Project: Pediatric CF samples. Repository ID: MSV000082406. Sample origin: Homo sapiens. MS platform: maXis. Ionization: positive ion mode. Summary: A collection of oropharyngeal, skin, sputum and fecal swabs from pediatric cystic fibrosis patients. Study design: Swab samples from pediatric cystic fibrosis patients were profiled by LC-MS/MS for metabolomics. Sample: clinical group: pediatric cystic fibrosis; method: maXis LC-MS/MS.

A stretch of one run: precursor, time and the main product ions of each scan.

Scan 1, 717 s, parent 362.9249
- 90.975 = 109
- 101.047 = 88
- 105.032 = 1000
- 106.035 = 205
- 158.963 = 120
- 163.075 = 447
- 163.110 = 129
- 164.076 = 463
- 226.950 = 162
- 243.104 = 84
- 347.157 = 88

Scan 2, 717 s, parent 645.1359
- 115.075 = 135
- 117.091 = 679
- 157.122 = 343
- 175.132 = 938
- 177.117 = 139
- 186.124 = 316
- 195.148 = 143
- 215.141 = 211
- 233.174 = 1000
- 234.179 = 171
- 244.168 = 176
- 273.188 = 139
- 291.214 = 325
- 302.204 = 181
- 313.197 = 243
- 331.210 = 360
- 351.224 = 241
- 371.243 = 162
- 380.249 = 192
- 389.248 = 693
- 409.266 = 352
- 425.315 = 157
- 438.289 = 266
- 438.790 = 147
- 447.293 = 929
- 448.292 = 239
- 467.309 = 229
- 496.333 = 206
- 503.317 = 140
- 505.332 = 670
- 561.359 = 148
- 563.374 = 553
- 564.380 = 346
- 621.417 = 632
- 622.414 = 276
- 642.547 = 168

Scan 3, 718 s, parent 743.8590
- 117.090 = 861
- 157.120 = 364
- 159.137 = 172
- 175.131 = 969
- 186.123 = 292
- 215.141 = 260
- 233.175 = 1000
- 244.161 = 195
- 255.156 = 176
- 273.185 = 365
- 291.216 = 242
- 309.277 = 449
- 313.200 = 230
- 331.207 = 183
- 331.231 = 270
- 371.238 = 208
- 380.246 = 411
- 389.249 = 286
- 409.264 = 182
- 429.285 = 188
- 438.284 = 178
- 438.796 = 224
- 445.282 = 176
- 447.294 = 584
- 467.310 = 268
- 467.807 = 253
- 496.328 = 312
- 505.335 = 710
- 525.346 = 265
- 563.376 = 344
- 583.384 = 182
- 621.417 = 646
- 679.462 = 481
- 737.500 = 717
- 740.579 = 310
- 741.563 = 226

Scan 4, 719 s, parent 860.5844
- 110.089 = 105
- 123.043 = 79
- 175.132 = 102
- 186.126 = 76
- 216.925 = 101
- 241.211 = 72
- 271.199 = 84
- 290.859 = 72
- 309.272 = 75
- 364.254 = 93
- 379.296 = 90
- 447.288 = 84
- 464.319 = 82
- 464.837 = 79
- 493.362 = 73
- 496.326 = 84
- 523.425 = 73
- 548.411 = 99
- 550.434 = 73
- 579.418 = 71
- 605.336 = 78
- 635.471 = 77
- 662.608 = 158
- 675.511 = 71
- 680.609 = 135
- 681.627 = 117
- 727.570 = 78
- 769.561 = 78
- 792.600 = 1000
- 793.597 = 755
- 794.596 = 192
- 811.309 = 86
- 857.600 = 134
- 857.675 = 113
- 858.687 = 93
- 860.587 = 140

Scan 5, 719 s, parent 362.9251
- 90.977 = 314
- 105.034 = 717
- 106.040 = 181
- 158.965 = 147
- 163.073 = 1000
- 165.084 = 152
- 243.095 = 167
- 283.148 = 204
- 292.122 = 98

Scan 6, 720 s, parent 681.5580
- 283.261 = 229
- 284.263 = 103
- 337.102 = 293
- 338.103 = 72
- 351.738 = 48
- 365.133 = 862
- 366.135 = 215
- 367.144 = 92
- 397.274 = 73
- 678.550 = 35
- 679.546 = 276
- 681.563 = 1000

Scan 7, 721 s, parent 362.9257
- 90.975 = 247
- 105.033 = 895
- 106.037 = 89
- 123.118 = 109
- 135.044 = 70
- 147.013 = 76
- 163.074 = 1000
- 164.078 = 204
- 179.098 = 73
- 195.103 = 94
- 204.997 = 73
- 226.108 = 83
- 234.081 = 132
- 243.100 = 231
- 360.199 = 73
- 361.173 = 92

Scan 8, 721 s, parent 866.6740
- 119.094 = 104
- 133.084 = 93
- 158.973 = 91
- 161.133 = 77
- 187.148 = 79
- 196.137 = 84
- 205.157 = 99
- 227.957 = 98
- 235.168 = 160
- 241.271 = 79
- 255.168 = 84
- 255.232 = 558
- 269.140 = 94
- 294.219 = 92
- 315.197 = 84
- 353.197 = 76
- 384.424 = 92
- 389.188 = 85
- 399.329 = 90
- 482.300 = 97
- 550.435 = 90
- 555.441 = 84
- 569.398 = 84
- 584.396 = 96
- 584.442 = 113
- 736.503 = 87
- 754.164 = 127
- 802.530 = 99
- 862.548 = 78
- 863.554 = 80
- 863.623 = 170
- 863.673 = 114
- 863.745 = 87
- 864.621 = 108
- 864.670 = 376
- 866.667 = 1000

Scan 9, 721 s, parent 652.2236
- 337.103 = 1000
- 337.150 = 40
- 338.110 = 196
- 648.106 = 41
- 648.439 = 178
- 648.771 = 201
- 649.107 = 200
- 649.440 = 41
- 649.543 = 56

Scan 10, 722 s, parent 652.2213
- 337.102 = 1000
- 338.105 = 209
- 339.113 = 54
- 648.442 = 53
- 648.772 = 180
- 649.104 = 131
- 649.442 = 78

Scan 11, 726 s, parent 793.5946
- 90.082 = 63
- 123.119 = 63
- 137.058 = 55
- 163.109 = 48
- 183.101 = 49
- 189.161 = 49
- 223.952 = 60
- 226.951 = 96
- 227.130 = 57
- 243.938 = 51
- 246.211 = 49
- 261.224 = 65
- 277.187 = 54
- 295.143 = 48
- 298.968 = 47
- 309.276 = 71
- 314.268 = 61
- 330.927 = 52
- 355.073 = 51
- 366.147 = 65
- 397.271 = 54
- 412.328 = 60
- 432.086 = 57
- 477.365 = 58
- 513.350 = 120
- 539.377 = 51
- 599.491 = 48
- 635.502 = 53
- 661.431 = 55
- 719.580 = 48
- 745.193 = 83
- 745.245 = 64
- 745.506 = 51
- 790.568 = 59
- 791.570 = 50
- 793.594 = 1000

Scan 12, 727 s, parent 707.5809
- 87.976 = 42
- 99.082 = 36
- 112.078 = 30
- 113.141 = 45
- 149.096 = 33
- 161.129 = 27
- 201.145 = 27
- 219.170 = 30
- 226.950 = 61
- 237.164 = 34
- 247.200 = 43
- 262.251 = 33
- 266.996 = 40
- 279.152 = 50
- 309.280 = 117
- 310.288 = 97
- 311.292 = 32
- 337.115 = 47
- 359.272 = 36
- 365.134 = 570
- 366.133 = 67
- 367.137 = 57
- 396.248 = 28
- 417.345 = 34
- 422.320 = 30
- 437.215 = 27
- 447.289 = 30
- 452.993 = 30
- 453.296 = 47
- 455.320 = 27
- 526.004 = 28
- 572.489 = 41
- 612.910 = 28
- 670.462 = 28
- 705.531 = 64
- 707.577 = 1000

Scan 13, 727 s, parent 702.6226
- 99.081 = 44
- 133.100 = 45
- 226.952 = 67
- 251.188 = 46
- 289.182 = 43
- 309.276 = 1000
- 310.283 = 229
- 361.231 = 46
- 365.131 = 119
- 389.231 = 50
- 403.238 = 46
- 473.976 = 60
- 648.771 = 41
- 699.534 = 62
- 700.565 = 66

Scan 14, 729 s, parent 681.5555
- 151.109 = 43
- 167.107 = 52
- 261.146 = 41
- 283.263 = 78
- 337.104 = 452
- 338.106 = 79
- 365.134 = 1000
- 366.136 = 236
- 397.265 = 230
- 401.226 = 71
- 666.456 = 46
- 679.540 = 190
- 681.559 = 675

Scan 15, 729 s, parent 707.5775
- 95.086 = 64
- 97.099 = 42
- 111.089 = 52
- 117.093 = 43
- 150.098 = 40
- 158.966 = 39
- 167.102 = 73
- 169.120 = 51
- 193.155 = 40
- 215.129 = 49
- 217.120 = 42
- 235.166 = 39
- 239.175 = 49
- 243.211 = 39
- 269.250 = 38
- 283.265 = 58
- 293.203 = 42
- 301.153 = 40
- 310.285 = 61
- 311.299 = 55
- 365.134 = 794
- 366.133 = 151
- 371.252 = 48
- 377.230 = 45
- 411.294 = 59
- 437.314 = 47
- 438.363 = 45
- 453.305 = 96
- 506.354 = 40
- 554.877 = 39
- 559.834 = 43
- 583.894 = 48
- 639.431 = 45
- 651.513 = 43
- 705.532 = 63
- 707.580 = 1000

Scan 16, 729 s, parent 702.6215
- 87.866 = 49
- 95.083 = 44
- 133.086 = 111
- 152.153 = 41
- 167.141 = 41
- 189.161 = 44
- 193.124 = 51
- 220.138 = 48
- 255.965 = 41
- 309.279 = 1000
- 310.279 = 89
- 311.285 = 49
- 314.217 = 44
- 320.189 = 57
- 361.233 = 48
- 365.132 = 123
- 389.224 = 61
- 397.386 = 53
- 411.376 = 62
- 633.450 = 44
- 699.502 = 61
- 699.545 = 64
- 700.547 = 152

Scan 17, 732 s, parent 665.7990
- 117.090 = 59
- 175.133 = 44
- 233.172 = 68
- 365.131 = 42
- 447.292 = 41
- 511.412 = 46
- 563.375 = 43
- 621.414 = 40
- 663.550 = 1000

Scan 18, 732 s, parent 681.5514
- 151.111 = 53
- 283.262 = 133
- 284.263 = 52
- 337.102 = 248
- 338.110 = 92
- 365.136 = 1000
- 366.137 = 163
- 397.269 = 164
- 398.270 = 53
- 679.541 = 163
- 681.559 = 592

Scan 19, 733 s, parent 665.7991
- 117.089 = 79
- 175.134 = 42
- 233.171 = 52
- 447.288 = 59
- 505.328 = 57
- 511.406 = 43
- 563.381 = 41
- 621.422 = 59
- 663.482 = 60
- 663.551 = 1000

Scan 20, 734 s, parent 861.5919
- 133.095 = 57
- 145.103 = 110
- 197.153 = 57
- 205.162 = 59
- 215.171 = 57
- 235.156 = 58
- 237.132 = 65
- 247.823 = 81
- 253.167 = 101
- 293.104 = 58
- 311.115 = 72
- 314.258 = 85
- 380.239 = 69
- 452.365 = 71
- 467.298 = 65
- 473.925 = 74
- 476.335 = 60
- 492.330 = 75
- 501.393 = 71
- 547.417 = 106
- 549.437 = 57
- 551.412 = 77
- 601.911 = 75
- 671.530 = 69
- 681.624 = 57
- 702.507 = 59
- 707.482 = 62
- 792.596 = 1000
- 793.599 = 823
- 794.597 = 117
- 797.621 = 59
- 814.575 = 97
- 855.611 = 80
- 857.501 = 96
- 857.656 = 130
- 859.705 = 109

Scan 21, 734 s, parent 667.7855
- 115.075 = 269
- 117.091 = 206
- 157.122 = 181
- 158.967 = 207
- 175.133 = 158
- 186.126 = 313
- 197.113 = 222
- 215.179 = 136
- 226.949 = 165
- 233.175 = 203
- 281.141 = 152
- 291.215 = 178
- 305.862 = 157
- 313.202 = 180
- 365.133 = 171
- 387.250 = 158
- 389.246 = 490
- 438.283 = 262
- 445.272 = 243
- 447.297 = 364
- 467.310 = 165
- 496.827 = 171
- 506.341 = 151
- 511.409 = 421
- 524.342 = 208
- 525.847 = 184
- 561.359 = 308
- 563.393 = 163
- 564.382 = 149
- 583.905 = 184
- 602.508 = 262
- 621.415 = 251
- 664.561 = 889
- 665.548 = 994
- 665.640 = 141
- 667.789 = 1000

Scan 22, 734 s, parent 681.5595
- 283.258 = 158
- 337.101 = 335
- 338.109 = 86
- 365.134 = 1000
- 366.138 = 226
- 367.145 = 45
- 397.272 = 55
- 679.543 = 136
- 681.560 = 541

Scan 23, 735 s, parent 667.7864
- 115.073 = 143
- 117.087 = 146
- 133.086 = 74
- 185.114 = 106
- 206.136 = 84
- 215.145 = 82
- 226.956 = 145
- 233.172 = 141
- 273.190 = 78
- 313.204 = 76
- 331.209 = 173
- 371.236 = 105
- 380.240 = 156
- 387.239 = 104
- 389.249 = 189
- 409.261 = 78
- 409.765 = 73
- 429.280 = 143
- 430.911 = 73
- 437.273 = 85
- 438.285 = 114
- 447.292 = 439
- 448.292 = 86
- 467.304 = 193
- 467.806 = 101
- 496.328 = 106
- 505.334 = 196
- 525.368 = 111
- 545.371 = 85
- 561.356 = 77
- 563.379 = 228
- 621.430 = 128
- 662.464 = 79
- 664.551 = 1000
- 665.553 = 612
- 667.787 = 657

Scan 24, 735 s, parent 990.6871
- 117.087 = 250
- 123.075 = 121
- 139.109 = 124
- 157.121 = 241
- 158.133 = 156
- 173.112 = 125
- 228.170 = 144
- 233.172 = 236
- 252.146 = 123
- 255.157 = 133
- 262.224 = 121
- 264.177 = 225
- 268.957 = 123
- 273.183 = 166
- 291.210 = 167
- 331.235 = 185
- 360.244 = 167
- 389.271 = 289
- 445.285 = 223
- 446.311 = 216
- 447.291 = 442
- 465.336 = 145
- 563.384 = 119
- 603.905 = 134
- 621.438 = 177
- 737.510 = 146
- 854.590 = 125
- 911.623 = 156
- 986.163 = 133
- 986.210 = 253
- 987.202 = 502
- 987.709 = 1000
- 988.210 = 605
- 988.694 = 693
- 989.182 = 532
- 990.688 = 427

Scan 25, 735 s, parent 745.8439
- 99.080 = 451
- 115.074 = 602
- 117.090 = 363
- 157.121 = 463
- 186.122 = 893
- 197.119 = 468
- 233.174 = 839
- 247.825 = 468
- 248.169 = 325
- 306.204 = 339
- 309.274 = 622
- 313.199 = 366
- 331.208 = 585
- 380.235 = 417
- 389.251 = 693
- 409.264 = 905
- 409.765 = 429
- 438.286 = 773
- 438.790 = 366
- 447.293 = 742
- 467.305 = 539
- 496.324 = 415
- 496.825 = 332
- 503.312 = 344
- 505.331 = 646
- 554.872 = 459
- 561.362 = 339
- 563.372 = 483
- 621.410 = 344
- 679.459 = 837
- 737.512 = 478
- 738.507 = 397
- 742.582 = 688
- 743.533 = 1000
- 743.603 = 519
- 745.845 = 790

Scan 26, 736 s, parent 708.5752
- 99.082 = 55
- 136.145 = 55
- 140.081 = 61
- 151.059 = 64
- 219.131 = 51
- 227.132 = 68
- 229.168 = 46
- 230.992 = 48
- 244.128 = 65
- 245.067 = 55
- 253.108 = 50
- 262.226 = 48
- 263.253 = 56
- 267.156 = 77
- 278.184 = 56
- 288.942 = 55
- 295.198 = 75
- 297.288 = 70
- 309.215 = 56
- 328.948 = 47
- 343.224 = 46
- 363.245 = 55
- 365.136 = 1000
- 366.140 = 206
- 367.136 = 55
- 367.239 = 47
- 397.377 = 47
- 409.249 = 93
- 427.281 = 72
- 453.293 = 63
- 467.295 = 49
- 525.341 = 77
- 538.380 = 72
- 556.295 = 51
- 668.451 = 51
- 708.572 = 275

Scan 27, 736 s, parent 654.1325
- 309.278 = 198
- 337.103 = 1000
- 338.107 = 202
- 651.551 = 92

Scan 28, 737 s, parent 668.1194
- 115.073 = 228
- 117.089 = 360
- 157.105 = 219
- 175.132 = 610
- 215.140 = 156
- 215.173 = 158
- 233.172 = 744
- 263.122 = 156
- 273.165 = 176
- 281.139 = 246
- 291.216 = 332
- 331.205 = 187
- 365.137 = 556
- 380.243 = 183
- 380.747 = 172
- 389.250 = 435
- 410.266 = 161
- 438.288 = 392
- 445.271 = 246
- 447.287 = 484
- 467.307 = 266
- 468.306 = 167
- 487.320 = 163
- 496.325 = 253
- 503.319 = 273
- 505.327 = 250
- 525.341 = 295
- 544.361 = 184
- 563.375 = 389
- 602.513 = 319
- 621.426 = 383
- 622.416 = 357
- 664.554 = 1000
- 665.553 = 890
- 666.544 = 342
- 668.118 = 796

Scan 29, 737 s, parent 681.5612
- 147.117 = 62
- 284.269 = 55
- 337.105 = 346
- 338.107 = 72
- 345.240 = 59
- 365.136 = 1000
- 366.137 = 233
- 411.348 = 43
- 679.541 = 69
- 679.584 = 42
- 681.556 = 464

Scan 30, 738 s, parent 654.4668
- 226.950 = 47
- 309.279 = 379
- 337.105 = 1000
- 338.106 = 218
- 343.226 = 50
- 369.244 = 66
- 377.326 = 41
- 417.242 = 75
- 651.551 = 98
- 652.537 = 53
- 652.573 = 72

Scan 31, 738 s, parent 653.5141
- 337.103 = 1000
- 338.107 = 166
- 343.224 = 70
- 369.238 = 139
- 370.256 = 46
- 651.500 = 46
- 651.550 = 72

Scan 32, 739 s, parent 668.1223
- 117.094 = 227
- 175.132 = 235
- 186.122 = 301
- 215.148 = 143
- 226.950 = 197
- 233.173 = 242
- 244.162 = 164
- 281.141 = 187
- 322.202 = 152
- 331.207 = 198
- 351.220 = 220
- 365.138 = 323
- 366.134 = 151
- 380.244 = 226
- 387.234 = 182
- 389.250 = 380
- 409.262 = 309
- 438.283 = 408
- 445.280 = 149
- 447.290 = 392
- 448.297 = 143
- 467.307 = 128
- 487.321 = 140
- 505.334 = 519
- 506.337 = 157
- 563.369 = 241
- 564.382 = 244
- 602.521 = 118
- 619.399 = 122
- 621.414 = 399
- 622.420 = 168
- 664.555 = 837
- 665.553 = 635
- 666.528 = 122
- 666.567 = 155
- 668.119 = 1000

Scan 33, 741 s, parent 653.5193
- 337.103 = 1000
- 338.107 = 202
- 369.236 = 60
- 651.549 = 110
- 653.525 = 131

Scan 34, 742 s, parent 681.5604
- 209.119 = 55
- 284.271 = 44
- 337.105 = 417
- 338.112 = 86
- 365.135 = 1000
- 366.138 = 328
- 397.268 = 44
- 679.519 = 100
- 681.567 = 418

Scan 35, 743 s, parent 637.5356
- 99.047 = 23
- 134.086 = 32
- 139.074 = 20
- 151.113 = 21
- 186.093 = 26
- 219.105 = 27
- 219.170 = 27
- 226.947 = 26
- 232.182 = 24
- 235.166 = 49
- 257.146 = 25
- 259.037 = 21
- 263.251 = 26
- 263.961 = 23
- 264.850 = 20
- 273.147 = 22
- 273.238 = 20
- 283.174 = 24
- 284.264 = 70
- 285.263 = 20
- 290.217 = 26
- 295.244 = 25
- 298.984 = 32
- 301.181 = 40
- 313.209 = 20
- 325.194 = 94
- 330.303 = 22
- 337.108 = 102
- 343.228 = 33
- 355.181 = 26
- 379.253 = 33
- 380.281 = 24
- 621.422 = 26
- 634.508 = 32
- 635.511 = 111
- 637.534 = 1000

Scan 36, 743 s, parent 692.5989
- 116.106 = 79
- 151.098 = 84
- 185.126 = 93
- 203.136 = 72
- 207.138 = 187
- 237.182 = 73
- 255.231 = 1000
- 256.235 = 297
- 257.243 = 81
- 263.163 = 89
- 283.261 = 610
- 297.275 = 200
- 303.247 = 70
- 309.280 = 83
- 372.264 = 76
- 382.108 = 71
- 398.378 = 76
- 447.305 = 92
- 477.348 = 93
- 503.311 = 78
- 521.404 = 71
- 525.832 = 73
- 532.351 = 96
- 555.376 = 92
- 556.448 = 79
- 622.395 = 76
- 622.543 = 111
- 623.531 = 76
- 667.451 = 199
- 667.789 = 290
- 668.102 = 92
- 668.138 = 76
- 689.480 = 76
- 689.530 = 129
- 690.548 = 71
- 692.593 = 117

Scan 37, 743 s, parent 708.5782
- 97.100 = 49
- 109.100 = 47
- 123.101 = 62
- 125.058 = 50
- 127.082 = 49
- 147.117 = 48
- 151.114 = 100
- 155.110 = 80
- 165.119 = 60
- 195.104 = 48
- 207.133 = 128
- 209.124 = 80
- 216.921 = 52
- 279.154 = 112
- 309.278 = 74
- 311.230 = 47
- 337.097 = 59
- 361.233 = 172
- 365.134 = 1000
- 366.139 = 180
- 367.142 = 49
- 370.222 = 55
- 389.253 = 52
- 394.348 = 47
- 453.302 = 61
- 455.310 = 48
- 571.470 = 49
- 641.427 = 95
- 664.616 = 47
- 667.442 = 64
- 668.124 = 75
- 692.649 = 54
- 705.528 = 61
- 705.579 = 84
- 706.622 = 56
- 708.580 = 443

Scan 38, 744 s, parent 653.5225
- 337.103 = 1000
- 338.104 = 141
- 369.236 = 44

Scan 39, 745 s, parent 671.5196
- 117.090 = 98
- 179.107 = 62
- 191.096 = 62
- 226.950 = 125
- 265.100 = 67
- 280.259 = 73
- 281.133 = 81
- 293.177 = 73
- 301.182 = 112
- 309.272 = 69
- 345.236 = 85
- 359.214 = 120
- 361.229 = 71
- 385.228 = 71
- 387.251 = 971
- 388.252 = 165
- 390.236 = 89
- 411.194 = 78
- 413.272 = 71
- 437.234 = 68
- 447.287 = 90
- 555.440 = 102
- 602.519 = 86
- 655.518 = 77
- 666.159 = 64
- 667.450 = 202
- 667.785 = 885
- 668.119 = 622
- 668.456 = 964
- 668.549 = 113
- 668.782 = 278
- 669.142 = 145
- 669.462 = 168
- 669.499 = 127
- 669.542 = 102
- 671.522 = 1000

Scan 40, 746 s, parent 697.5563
- 91.022 = 53
- 117.093 = 44
- 119.092 = 51
- 133.105 = 44
- 154.170 = 51
- 175.142 = 49
- 207.139 = 44
- 216.921 = 44
- 226.950 = 81
- 251.124 = 82
- 251.175 = 57
- 255.232 = 65
- 261.223 = 49
- 264.933 = 46
- 283.266 = 104
- 293.105 = 50
- 331.210 = 51
- 338.115 = 46
- 369.271 = 44
- 387.257 = 51
- 401.228 = 52
- 413.271 = 49
- 413.305 = 67
- 415.276 = 48
- 417.278 = 44
- 435.285 = 58
- 467.318 = 48
- 509.349 = 50
- 581.436 = 44
- 627.425 = 71
- 628.429 = 74
- 631.469 = 203
- 638.544 = 47
- 695.471 = 53
- 695.571 = 393
- 697.558 = 1000
